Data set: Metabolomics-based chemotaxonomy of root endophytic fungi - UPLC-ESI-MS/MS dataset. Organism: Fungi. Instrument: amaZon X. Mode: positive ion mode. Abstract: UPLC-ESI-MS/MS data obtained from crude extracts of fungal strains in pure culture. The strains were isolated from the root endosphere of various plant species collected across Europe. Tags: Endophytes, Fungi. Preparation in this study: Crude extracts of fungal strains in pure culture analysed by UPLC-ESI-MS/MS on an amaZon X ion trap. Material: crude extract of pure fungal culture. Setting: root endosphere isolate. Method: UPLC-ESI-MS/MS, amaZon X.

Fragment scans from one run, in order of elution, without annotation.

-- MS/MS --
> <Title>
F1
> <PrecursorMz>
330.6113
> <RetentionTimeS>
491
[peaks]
294.304:1650;
312.307:10000;
313.279:2437

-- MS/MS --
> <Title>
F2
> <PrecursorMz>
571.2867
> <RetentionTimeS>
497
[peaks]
511.037:1426;
512.076:475;
521.004:1011;
522.038:1726;
523.050:1320;
524.015:425;
525.026:2979;
526.054:971;
538.995:1750;
539.986:908;
540.976:541;
553.018:10000;
554.002:4336;
555.008:1469;
555.979:6177;
556.986:1769;
557.972:479

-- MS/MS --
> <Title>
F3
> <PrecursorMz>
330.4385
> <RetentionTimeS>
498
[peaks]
294.303:1100;
295.300:505;
302.113:445;
310.304:10000;
311.288:3071;
312.318:6641;
313.290:1213

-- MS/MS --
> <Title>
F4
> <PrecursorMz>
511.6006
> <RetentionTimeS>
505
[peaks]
214.085:4795;
215.031:1163;
232.077:1186;
383.269:451;
400.236:523;
450.274:479;
453.164:405;
464.322:1632;
465.318:668;
476.352:736;
482.926:975;
492.261:1082;
493.337:1003;
494.285:10000;
495.262:2764;
496.298:410

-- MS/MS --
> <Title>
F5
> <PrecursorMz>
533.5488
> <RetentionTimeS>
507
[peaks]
307.016:621;
386.187:1661;
387.266:3975;
405.267:7163;
406.288:2220;
462.229:770;
472.310:656;
473.295:843;
488.269:8599;
489.243:3464;
490.298:1388;
496.328:1239;
500.370:737;
514.294:2046;
515.096:2089;
516.273:10000;
516.956:670;
517.286:2971

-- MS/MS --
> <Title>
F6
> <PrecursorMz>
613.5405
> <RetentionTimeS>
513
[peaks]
354.224:861;
362.080:777;
390.103:886;
399.291:687;
407.170:2245;
408.183:900;
466.273:1360;
467.258:5444;
468.218:1556;
485.295:9282;
486.229:2025;
487.270:752;
568.276:10000;
569.263:4470;
570.243:630;
595.246:827;
596.236:8369;
597.241:3335

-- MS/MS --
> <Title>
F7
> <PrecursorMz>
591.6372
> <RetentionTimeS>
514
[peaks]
214.075:2433;
232.108:5771;
233.190:5615;
289.082:1046;
332.217:1077;
360.221:4114;
361.247:1304;
445.275:2600;
556.298:1213;
561.889:2190;
562.069:1165;
562.977:1541;
571.986:1632;
572.272:1381;
573.256:3936;
574.281:10000;
575.084:1344;
575.376:1572

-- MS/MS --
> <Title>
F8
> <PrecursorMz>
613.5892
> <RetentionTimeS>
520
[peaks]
318.975:1669;
354.248:1173;
368.288:1562;
407.183:1125;
466.332:1357;
467.263:4365;
485.267:5332;
486.260:2583;
510.249:1223;
551.127:1029;
554.993:2412;
568.284:4924;
569.316:2047;
578.286:1561;
594.260:4812;
595.147:8486;
596.237:10000;
597.160:2793

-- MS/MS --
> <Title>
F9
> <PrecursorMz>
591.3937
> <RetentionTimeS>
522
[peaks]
307.083:693;
363.148:691;
391.132:10000;
392.102:2505;
531.050:496;
532.006:430;
542.964:450;
555.378:831;
556.274:1076;
562.012:1610;
562.973:508;
571.054:1338;
571.476:470;
572.107:2175;
573.077:1212;
573.359:1671;
574.352:1808;
577.942:1670

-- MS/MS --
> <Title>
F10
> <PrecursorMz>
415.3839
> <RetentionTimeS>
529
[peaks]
119.088:10000;
127.159:724;
133.054:1859;
151.062:710;
178.147:747;
295.003:3374;
338.238:743;
340.213:705;
352.200:1422;
353.295:690;
354.310:1059;
356.206:1510;
370.262:710;
380.288:3894;
396.243:5254;
396.407:1290;
397.107:1729;
398.291:4839

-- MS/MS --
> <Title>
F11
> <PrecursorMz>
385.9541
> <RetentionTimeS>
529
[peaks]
213.131:562;
225.014:518;
241.116:1711;
243.131:599;
253.112:1608;
255.127:1294;
271.113:656;
273.167:547;
275.196:603;
309.201:756;
327.125:540;
331.191:835;
349.238:1743;
350.245:1222;
366.345:1843;
367.232:10000;
368.293:4365;
369.290:861

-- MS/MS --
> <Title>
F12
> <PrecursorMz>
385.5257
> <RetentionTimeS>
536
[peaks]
185.056:741;
235.077:795;
241.109:839;
255.062:1328;
259.093:710;
269.192:693;
271.175:872;
275.188:967;
277.175:809;
324.289:1148;
331.185:802;
339.209:1201;
349.235:2610;
350.254:1713;
355.377:785;
366.250:8140;
367.214:10000;
368.263:4736

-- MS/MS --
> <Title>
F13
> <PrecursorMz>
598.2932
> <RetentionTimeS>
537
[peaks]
400.355:3429;
551.966:1450;
554.927:5807;
555.969:4045;
557.064:1226;
563.154:985;
567.025:1348;
568.034:2432;
568.964:10000;
569.990:5616;
570.981:2315;
578.355:2859;
578.588:975;
579.041:3628;
579.250:1410;
580.075:3737;
580.489:2221;
581.107:1571

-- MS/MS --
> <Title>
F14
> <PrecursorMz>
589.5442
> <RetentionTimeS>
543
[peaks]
308.092:714;
325.136:1176;
330.245:1643;
357.259:1069;
358.195:692;
375.273:1134;
421.178:1132;
442.344:2045;
443.309:6167;
444.334:1483;
461.327:8208;
462.317:2590;
544.286:9385;
545.300:4006;
546.339:786;
571.350:1013;
572.280:10000;
573.264:2937

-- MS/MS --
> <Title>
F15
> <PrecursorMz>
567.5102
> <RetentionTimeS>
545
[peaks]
214.090:2759;
215.075:823;
232.128:2328;
318.232:10000;
319.271:2554;
336.209:585;
354.126:417;
421.274:1238;
456.296:450;
532.275:583;
549.308:827;
550.285:7866;
551.259:2773

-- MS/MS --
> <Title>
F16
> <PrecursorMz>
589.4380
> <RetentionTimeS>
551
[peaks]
325.182:937;
357.264:826;
375.248:1010;
391.118:903;
421.176:1283;
442.277:1320;
443.282:4780;
444.233:859;
461.270:8433;
462.296:1813;
463.272:1000;
544.305:7773;
545.254:3684;
571.050:878;
571.359:4963;
572.275:10000;
573.196:2502;
573.437:1268

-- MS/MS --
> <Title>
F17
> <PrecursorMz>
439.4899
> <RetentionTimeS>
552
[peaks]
161.092:10000;
162.108:1642;
279.186:1509

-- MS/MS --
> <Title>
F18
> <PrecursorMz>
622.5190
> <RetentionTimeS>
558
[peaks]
294.224:552;
493.414:794;
494.368:427;
511.418:3354;
512.441:1310;
548.476:1231;
549.436:624;
550.476:776;
560.561:825;
584.473:408;
586.485:1730;
587.532:730;
602.464:1279;
603.510:587;
604.466:10000;
605.468:3149;
606.503:560

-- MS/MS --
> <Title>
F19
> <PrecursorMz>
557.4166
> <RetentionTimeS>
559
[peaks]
513.011:615;
525.042:3853;
526.018:3022;
527.066:931;
539.012:10000;
540.016:3101;
540.950:502

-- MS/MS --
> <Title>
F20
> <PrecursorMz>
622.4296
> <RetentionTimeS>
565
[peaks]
292.290:530;
294.244:526;
493.391:947;
511.396:2935;
512.420:1160;
530.458:795;
548.457:2502;
549.429:589;
550.435:592;
560.501:912;
584.496:974;
586.542:2308;
587.560:869;
602.495:4941;
603.487:1740;
604.500:10000;
605.487:4043;
606.483:865

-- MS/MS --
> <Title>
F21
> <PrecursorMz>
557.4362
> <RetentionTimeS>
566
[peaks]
273.051:568;
287.042:705;
513.081:568;
514.083:466;
515.031:627;
525.031:4231;
526.058:2900;
527.028:1070;
539.046:10000;
540.052:3528;
541.039:1051

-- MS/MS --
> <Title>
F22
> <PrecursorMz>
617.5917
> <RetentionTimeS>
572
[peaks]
214.095:626;
232.131:2448;
261.230:3484;
262.193:736;
283.144:1199;
299.243:580;
317.264:1948;
318.255:753;
335.260:1465;
377.161:786;
386.270:2494;
387.219:671;
453.302:926;
471.301:1858;
582.302:616;
599.340:3193;
600.292:10000;
601.299:2627

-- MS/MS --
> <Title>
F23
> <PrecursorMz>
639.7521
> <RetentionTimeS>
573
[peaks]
405.169:411;
492.327:463;
493.306:1687;
511.256:2134;
512.234:646;
594.285:3057;
595.299:979;
620.459:920;
621.364:448;
622.471:10000;
623.222:934;
623.487:543

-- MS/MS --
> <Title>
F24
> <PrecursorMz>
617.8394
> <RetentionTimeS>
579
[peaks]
201.070:519;
232.100:627;
261.120:694;
329.153:473;
386.307:557;
401.196:1766;
402.218:457;
454.344:512;
471.379:425;
529.165:3601;
530.075:681;
583.300:548;
598.249:542;
599.335:1349;
600.329:2617;
601.235:10000;
602.266:2585

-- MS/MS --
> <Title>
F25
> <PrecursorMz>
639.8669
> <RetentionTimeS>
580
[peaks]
620.512:1486;
621.502:611;
622.481:10000;
623.471:2019

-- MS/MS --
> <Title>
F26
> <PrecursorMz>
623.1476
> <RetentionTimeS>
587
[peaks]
456.436:552;
492.398:1142;
493.427:1072;
494.362:409;
511.432:467;
512.391:516;
532.466:1750;
533.648:536;
534.495:1004;
586.520:2330;
587.559:1123;
603.471:1410;
604.462:10000;
605.459:3894;
606.523:1338

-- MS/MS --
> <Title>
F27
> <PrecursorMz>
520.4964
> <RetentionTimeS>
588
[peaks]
184.029:2507;
185.052:414;
502.303:10000;
503.308:3064;
504.350:640

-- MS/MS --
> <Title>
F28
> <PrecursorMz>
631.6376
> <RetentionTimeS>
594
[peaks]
214.072:1153;
232.113:3145;
233.158:925;
275.254:5415;
283.143:1201;
331.285:1997;
349.218:1036;
372.300:769;
377.211:711;
400.302:2671;
401.317:922;
467.260:1652;
468.268:870;
485.258:2373;
595.359:726;
613.345:4023;
614.311:10000;
615.306:2418

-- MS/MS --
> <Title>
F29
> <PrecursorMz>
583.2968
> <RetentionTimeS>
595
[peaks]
523.048:695;
524.008:427;
541.045:10000;
542.045:3376;
543.004:738;
565.023:5039;
566.009:1627;
566.973:408

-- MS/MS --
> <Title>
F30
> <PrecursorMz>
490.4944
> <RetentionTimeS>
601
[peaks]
292.081:491;
436.311:1777;
437.296:660;
454.283:7788;
455.275:3079;
456.296:701;
472.253:10000;
473.249:2949;
474.265:421

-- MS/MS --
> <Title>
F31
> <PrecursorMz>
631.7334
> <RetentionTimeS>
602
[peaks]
232.121:2749;
247.086:2367;
275.268:6655;
320.984:1223;
349.242:1227;
358.345:1417;
377.080:1290;
400.196:2666;
471.240:1171;
586.231:1434;
594.302:1345;
596.400:1877;
612.206:3906;
613.221:3044;
613.458:1155;
614.301:10000;
615.292:4875;
616.273:1139

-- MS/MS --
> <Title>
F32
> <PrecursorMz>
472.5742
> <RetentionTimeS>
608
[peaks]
274.084:690;
316.111:1527;
454.249:10000;
455.283:3335;
456.252:514

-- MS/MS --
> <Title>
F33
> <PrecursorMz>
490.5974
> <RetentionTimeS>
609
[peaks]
292.039:469;
436.264:1423;
437.316:537;
454.283:8579;
455.262:2629;
472.277:10000;
473.238:3889

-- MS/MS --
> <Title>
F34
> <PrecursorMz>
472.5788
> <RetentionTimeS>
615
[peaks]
316.133:1327;
454.291:10000;
455.261:3252;
456.284:578

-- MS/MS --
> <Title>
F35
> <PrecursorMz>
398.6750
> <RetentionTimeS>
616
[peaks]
296.319:1108;
338.312:10000;
339.341:1915;
380.331:9658;
381.327:2186

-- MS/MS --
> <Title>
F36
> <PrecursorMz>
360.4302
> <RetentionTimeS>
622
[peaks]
170.086:418;
175.163:1827;
177.181:1152;
186.100:461;
205.180:546;
332.186:3276;
333.235:683;
342.182:10000;
343.169:2651

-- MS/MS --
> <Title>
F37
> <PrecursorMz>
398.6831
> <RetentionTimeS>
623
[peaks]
296.306:1243;
338.300:9102;
339.361:2148;
350.373:1042;
380.364:10000;
381.330:2117;
382.386:405

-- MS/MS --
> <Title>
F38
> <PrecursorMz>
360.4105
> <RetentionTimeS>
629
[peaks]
175.154:1396;
177.160:737;
186.053:525;
332.189:3896;
333.173:470;
342.173:10000;
343.156:1815

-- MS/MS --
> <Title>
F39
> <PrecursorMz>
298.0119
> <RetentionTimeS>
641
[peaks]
111.123:10000;
112.115:927;
112.997:4246;
124.833:1337;
125.119:1980;
126.021:1619;
139.114:1714;
163.012:1666;
168.991:1544;
240.220:1409;
254.240:3708;
256.241:2145;
268.209:1604;
270.301:984;
277.199:5112;
278.992:2255;
279.275:1229;
286.303:3679

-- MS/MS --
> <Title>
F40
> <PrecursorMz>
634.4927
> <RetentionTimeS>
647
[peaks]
218.015:901;
294.135:873;
308.128:3621;
314.315:837;
322.177:1058;
336.141:5391;
337.133:986;
407.163:809;
421.222:2742;
449.247:1956;
507.286:2118;
521.230:10000;
522.201:2169;
549.325:1940;
615.325:894;
616.344:2078;
617.303:7471;
618.358:2153

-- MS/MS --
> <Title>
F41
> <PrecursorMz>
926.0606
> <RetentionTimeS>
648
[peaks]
399.267:1022;
499.307:1722;
589.295:2605;
590.279:1323;
612.296:10000;
613.207:2627;
843.539:1414;
863.037:817;
875.662:1002;
887.301:739;
889.514:1217;
890.309:1058;
893.508:762;
905.566:2063;
906.397:1995;
907.088:1267;
907.464:2236;
908.349:2031

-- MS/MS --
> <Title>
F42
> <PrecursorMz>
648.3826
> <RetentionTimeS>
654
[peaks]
218.076:1572;
322.159:3845;
323.180:947;
336.160:9761;
337.158:1860;
340.142:467;
354.151:793;
435.210:4521;
436.205:975;
449.224:1484;
450.240:449;
463.224:2634;
464.204:464;
535.245:10000;
536.226:2151;
549.243:5488;
550.247:1219;
628.259:475

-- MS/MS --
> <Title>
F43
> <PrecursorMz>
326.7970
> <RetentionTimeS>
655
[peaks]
186.185:10000;
187.194:1072;
310.343:1694

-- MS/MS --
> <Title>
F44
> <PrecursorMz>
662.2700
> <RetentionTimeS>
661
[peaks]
218.053:915;
219.125:421;
236.117:416;
336.148:10000;
337.112:1930;
354.148:1112;
449.233:3723;
450.258:660;
549.237:8936;
550.255:2069;
643.280:884

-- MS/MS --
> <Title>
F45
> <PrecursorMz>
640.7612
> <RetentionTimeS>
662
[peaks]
186.191:479;
196.109:10000;
197.145:1821;
214.091:7329;
314.121:646;
427.207:4092;
428.215:509;
526.897:460;
527.257:4346;
528.204:1753;
612.147:1223;
612.359:1383

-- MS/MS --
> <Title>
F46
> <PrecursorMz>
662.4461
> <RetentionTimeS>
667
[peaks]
218.084:1229;
236.074:582;
336.141:10000;
337.118:1495;
354.156:746;
449.222:2991;
450.227:900;
549.243:9028;
550.258:2225

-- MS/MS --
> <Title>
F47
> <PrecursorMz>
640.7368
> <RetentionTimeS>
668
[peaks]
186.051:524;
196.124:10000;
197.132:1345;
214.107:4810;
314.147:944;
427.255:3188;
428.273:585;
445.193:639;
527.250:4968;
528.231:1311;
612.317:1855;
613.307:401

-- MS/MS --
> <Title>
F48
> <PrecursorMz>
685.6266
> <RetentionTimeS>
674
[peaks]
196.092:1312;
214.081:558;
427.237:444;
640.323:10000;
641.279:2939

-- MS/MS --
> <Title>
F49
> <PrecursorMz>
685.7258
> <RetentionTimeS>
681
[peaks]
196.112:1478;
214.122:668;
308.073:453;
364.118:925;
445.153:420;
639.746:761;
640.301:10000;
641.332:4595;
642.300:633;
654.279:839;
655.272:530

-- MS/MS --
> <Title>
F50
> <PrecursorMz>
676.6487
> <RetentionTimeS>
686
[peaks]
218.122:1498;
232.155:853;
336.143:7617;
337.136:1469;
350.129:4902;
351.125:975;
354.140:1187;
449.224:1140;
463.238:2294;
464.232:927;
481.327:470;
549.234:4258;
550.222:466;
563.276:10000;
564.244:1825

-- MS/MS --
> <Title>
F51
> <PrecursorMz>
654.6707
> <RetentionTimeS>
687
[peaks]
196.103:10000;
197.236:1284;
210.120:9482;
211.120:1698;
214.104:7100;
215.133:1108;
228.116:2072;
282.035:817;
314.200:1144;
427.248:2214;
441.225:2939;
445.209:972;
527.268:4810;
528.314:1006;
541.304:2969;
542.287:889;
626.275:2048;
627.245:762

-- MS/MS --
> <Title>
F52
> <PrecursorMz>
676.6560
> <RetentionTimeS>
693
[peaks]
218.149:1262;
232.068:630;
236.130:454;
336.178:10000;
337.163:1438;
350.187:5176;
351.150:945;
354.190:1318;
449.238:1801;
463.233:3203;
464.225:786;
549.258:4878;
550.312:1091;
563.248:9673;
564.259:2118

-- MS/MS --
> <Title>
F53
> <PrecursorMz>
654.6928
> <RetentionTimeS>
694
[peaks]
186.108:844;
196.128:7271;
197.082:1106;
200.132:710;
210.136:10000;
211.134:1559;
214.085:5127;
228.098:3032;
414.219:594;
427.245:1307;
428.283:680;
441.291:3022;
527.235:3345;
528.271:749;
541.256:3342;
542.257:2188;
626.335:2512;
627.282:853

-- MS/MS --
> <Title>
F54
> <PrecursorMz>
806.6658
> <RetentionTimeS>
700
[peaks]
266.092:1221;
284.125:555;
384.174:9414;
385.175:2091;
402.153:663;
545.221:4368;
546.219:1122;
645.270:10000;
646.218:3174;
647.184:458

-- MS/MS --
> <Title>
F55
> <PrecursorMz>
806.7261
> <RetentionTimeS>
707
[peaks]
266.073:1218;
284.105:789;
384.155:9482;
385.142:2205;
386.135:406;
402.126:632;
545.203:4229;
546.212:1160;
645.244:10000;
646.245:3333;
647.320:438

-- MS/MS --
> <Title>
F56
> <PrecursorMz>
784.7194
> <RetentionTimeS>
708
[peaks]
234.050:1021;
244.074:3308;
245.027:445;
262.114:10000;
263.087:817;
495.060:900;
523.187:2156;
541.172:845;
541.914:554;
623.241:577;
756.464:651

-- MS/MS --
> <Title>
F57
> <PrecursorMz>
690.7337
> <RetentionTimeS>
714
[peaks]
218.123:507;
232.154:1989;
336.172:5503;
337.145:1005;
350.187:10000;
351.146:2296;
352.219:400;
354.129:557;
368.148:1064;
463.241:3386;
464.250:604;
477.266:1735;
563.287:9326;
564.245:2095;
577.268:6162;
578.250:1340;
579.264:446

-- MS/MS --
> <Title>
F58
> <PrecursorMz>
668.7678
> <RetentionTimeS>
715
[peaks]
196.156:2068;
200.191:422;
210.124:10000;
211.178:782;
214.091:1799;
228.091:2500;
229.153:409;
441.237:1733;
455.236:535;
541.274:2417;
542.276:770;
555.266:819;
556.234:502;
640.411:835

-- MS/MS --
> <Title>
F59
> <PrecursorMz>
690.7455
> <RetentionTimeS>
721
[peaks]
218.038:478;
232.108:2008;
250.100:524;
336.160:4688;
337.172:1030;
350.174:9199;
351.173:1691;
354.197:422;
368.183:1395;
463.215:2720;
464.219:681;
477.253:1837;
563.264:10000;
564.224:1971;
577.261:5259;
578.277:1210

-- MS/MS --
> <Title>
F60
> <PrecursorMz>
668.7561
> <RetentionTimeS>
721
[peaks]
196.120:2113;
200.129:508;
210.119:10000;
211.154:725;
214.096:1659;
228.112:3936;
314.199:462;
441.205:1619;
455.245:1127;
541.296:3223;
542.284:1232;
555.250:993;
640.378:1245

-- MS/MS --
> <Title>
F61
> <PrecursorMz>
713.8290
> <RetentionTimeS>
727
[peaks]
210.151:1862;
228.116:649;
541.322:477;
668.362:10000;
669.290:2817

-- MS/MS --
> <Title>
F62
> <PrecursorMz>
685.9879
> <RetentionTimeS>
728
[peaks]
668.368:10000;
669.324:4199;
670.319:551

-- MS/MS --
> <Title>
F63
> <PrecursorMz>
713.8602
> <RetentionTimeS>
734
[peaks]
210.156:1797;
228.109:580;
541.311:538;
668.358:10000;
669.305:3000

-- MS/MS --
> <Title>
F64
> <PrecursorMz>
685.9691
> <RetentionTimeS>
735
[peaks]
668.363:10000;
669.320:4253

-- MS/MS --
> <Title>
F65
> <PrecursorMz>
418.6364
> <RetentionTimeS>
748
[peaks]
122.052:1505;
140.024:10000;
207.053:529;
359.308:407;
374.268:537;
375.288:488;
399.293:1108;
406.241:419

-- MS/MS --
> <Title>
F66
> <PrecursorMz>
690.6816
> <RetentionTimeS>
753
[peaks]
210.192:511;
218.139:478;
232.117:978;
233.083:415;
336.158:5513;
337.125:789;
350.183:10000;
351.190:1964;
354.152:476;
368.163:1442;
463.241:2585;
464.266:527;
477.284:1654;
563.272:8301;
564.229:1576;
577.269:5088;
578.302:1272;
682.402:456

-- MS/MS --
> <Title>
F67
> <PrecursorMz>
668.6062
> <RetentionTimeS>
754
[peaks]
196.119:2144;
210.120:10000;
211.180:915;
214.166:1300;
228.126:4006;
365.236:629;
377.283:1882;
395.207:1017;
441.233:1737;
455.209:826;
541.277:3433;
542.297:652;
555.287:1725;
640.336:1460;
641.237:674;
649.377:535;
650.292:747;
651.414:640

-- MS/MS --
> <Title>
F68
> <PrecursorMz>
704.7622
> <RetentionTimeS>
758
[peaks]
232.081:1138;
350.162:9873;
351.163:2014;
368.164:1157;
477.254:3193;
478.224:772;
577.293:10000;
578.264:2325

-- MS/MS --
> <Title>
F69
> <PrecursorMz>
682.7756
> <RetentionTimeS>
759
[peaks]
200.108:453;
210.113:10000;
211.089:1188;
228.110:4802;
229.129:514;
455.262:1843;
456.279:457;
472.857:410;
473.217:427;
555.293:4219;
556.270:1461;
654.327:1268

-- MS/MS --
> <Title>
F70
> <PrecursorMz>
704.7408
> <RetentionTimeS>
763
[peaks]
232.138:1987;
250.090:482;
350.148:10000;
351.155:1583;
368.152:829;
477.267:2649;
577.282:9478;
578.277:2094;
579.246:424

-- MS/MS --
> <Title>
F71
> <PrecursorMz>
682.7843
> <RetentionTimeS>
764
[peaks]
200.134:688;
210.155:10000;
211.172:1116;
228.117:4187;
229.109:406;
328.193:493;
455.297:1412;
555.284:3738;
556.307:1184;
654.427:565

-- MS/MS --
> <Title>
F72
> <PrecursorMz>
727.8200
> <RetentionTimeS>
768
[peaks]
210.154:2461;
228.142:909;
455.298:588;
555.315:833;
682.367:10000;
683.348:3276

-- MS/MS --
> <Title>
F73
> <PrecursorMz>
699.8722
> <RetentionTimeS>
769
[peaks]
682.410:10000;
683.356:3948

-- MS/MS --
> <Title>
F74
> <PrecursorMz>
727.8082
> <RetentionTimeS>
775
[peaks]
210.130:2644;
228.129:1165;
455.282:551;
555.284:694;
682.361:10000;
683.347:3235;
684.343:443
